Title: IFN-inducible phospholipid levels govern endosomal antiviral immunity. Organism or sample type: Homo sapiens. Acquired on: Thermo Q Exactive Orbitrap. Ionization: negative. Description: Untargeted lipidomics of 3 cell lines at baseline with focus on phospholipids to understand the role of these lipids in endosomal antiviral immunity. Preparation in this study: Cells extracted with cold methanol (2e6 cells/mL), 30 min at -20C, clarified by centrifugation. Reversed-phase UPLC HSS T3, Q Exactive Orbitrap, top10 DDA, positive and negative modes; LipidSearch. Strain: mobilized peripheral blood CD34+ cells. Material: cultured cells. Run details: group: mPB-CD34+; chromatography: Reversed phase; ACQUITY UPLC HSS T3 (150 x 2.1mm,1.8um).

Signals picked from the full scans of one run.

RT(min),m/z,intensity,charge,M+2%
2.80,398.984,4.4e3,-,-
2.81,363.901,4.9e3,-,-
2.81,171.027,3.9e3,-,-
2.81,178.948,3.8e3,-,-
2.82,263.152,5.8e3,-,-
2.82,219.000,4.3e3,-,-
2.82,222.962,4.3e3,-,-
2.83,399.981,5.1e3,-,-
2.83,308.163,4.9e3,-,-
2.83,237.872,4.1e3,-,-
2.83,228.161,4.1e3,-,-
2.83,281.897,4.0e3,-,-
2.84,250.157,5.8e3,-,-
2.84,242.185,4.7e3,-,-
2.86,236.978,2.5e4,-,-
2.86,193.087,4.8e3,-,-
2.86,287.152,3.8e3,-,-
2.87,160.976,8.0e3,-,-
2.88,198.078,4.3e3,-,-
2.89,233.105,3.9e3,-,-
2.89,175.029,3.9e3,-,-
2.90,163.040,3.8e3,-,-
2.90,153.103,3.0e4,-,-
2.90,190.099,2.3e4,-,-
2.90,186.114,5.2e3,-,-
2.90,255.248,4.8e3,-,-
2.90,156.056,4.7e3,-,-
2.90,249.150,4.2e3,-,-
2.90,183.067,4.2e3,-,-
2.90,226.120,4.0e3,-,-
2.90,211.098,3.8e3,-,-
2.90,315.183,3.8e3,-,-
2.91,218.105,4.2e3,-,-
2.92,160.976,6.5e3,-,-
2.92,252.136,4.4e3,-,-
2.92,292.916,3.8e3,-,-
2.93,283.168,5.0e3,-,-
2.93,209.155,4.0e3,-,-
2.93,155.107,1.4e4,-,-
2.93,209.850,3.9e3,-,-
2.95,453.236,8.0e3,-,-
2.95,291.009,4.9e3,-,-
2.96,237.974,5.8e3,-,-
2.96,151.070,4.1e3,-,-
2.98,153.103,2.7e4,-,-
2.98,379.949,5.1e3,-,-
2.99,193.087,4.6e3,-,-
2.99,176.960,4.4e3,-,-
2.99,180.103,4.0e3,-,-
3.01,203.991,1.2e4,-,-
3.03,167.107,4.3e3,-,-
3.04,270.209,1.5e4,-,-
3.04,371.950,4.3e3,-,-
3.04,165.055,4.0e3,-,-
3.04,284.163,3.8e3,-,-
3.05,175.088,4.2e3,-,-
3.06,205.160,4.5e3,-,-
3.07,417.230,9.8e3,-,-
3.07,513.257,7.3e3,-,-
3.07,357.230,4.8e3,-,-
3.08,255.248,4.7e3,-,-
3.08,249.150,4.1e3,-,-
3.08,246.982,3.8e3,-,-
3.08,264.136,3.8e3,-,-
3.09,167.071,5.8e3,-,-
3.09,204.904,4.1e3,-,-
3.09,178.948,3.8e3,-,-
3.10,453.236,2.8e4,1,-
3.10,229.182,1.1e4,-,-
3.11,499.242,7.0e3,-,-
3.11,255.220,5.2e3,-,-
3.11,221.082,4.0e3,-,-
3.12,160.976,7.2e3,-,-
3.12,270.147,4.1e3,-,-
3.13,295.265,4.2e3,-,-
3.14,296.979,1.6e4,-,-
3.14,424.972,4.9e3,-,-
3.14,153.103,3.2e4,-,-
3.14,210.932,4.9e3,-,-
3.14,242.185,4.7e3,-,-
3.15,190.986,3.9e3,-,-
3.15,377.274,3.8e3,-,-
3.16,159.939,1.2e4,-,-
3.16,230.987,4.4e3,-,-
3.17,206.981,6.7e3,-,-
3.18,221.155,6.0e3,-,-
3.18,231.136,4.4e3,-,-
3.19,293.177,2.2e4,1,-
3.19,236.105,9.3e3,-,-
3.19,228.169,4.0e3,-,-
3.20,255.248,5.2e3,-,-
3.20,301.168,3.9e3,-,-
3.21,211.063,4.7e3,-,-
3.21,366.995,4.3e3,-,-
3.21,260.893,3.8e3,-,-
3.26,1265.983,5.3e3,-,-
3.26,1480.991,4.2e3,-,-
3.26,188.866,3.9e3,-,-
3.26,182.857,3.9e3,-,-
3.28,228.125,4.0e3,-,-
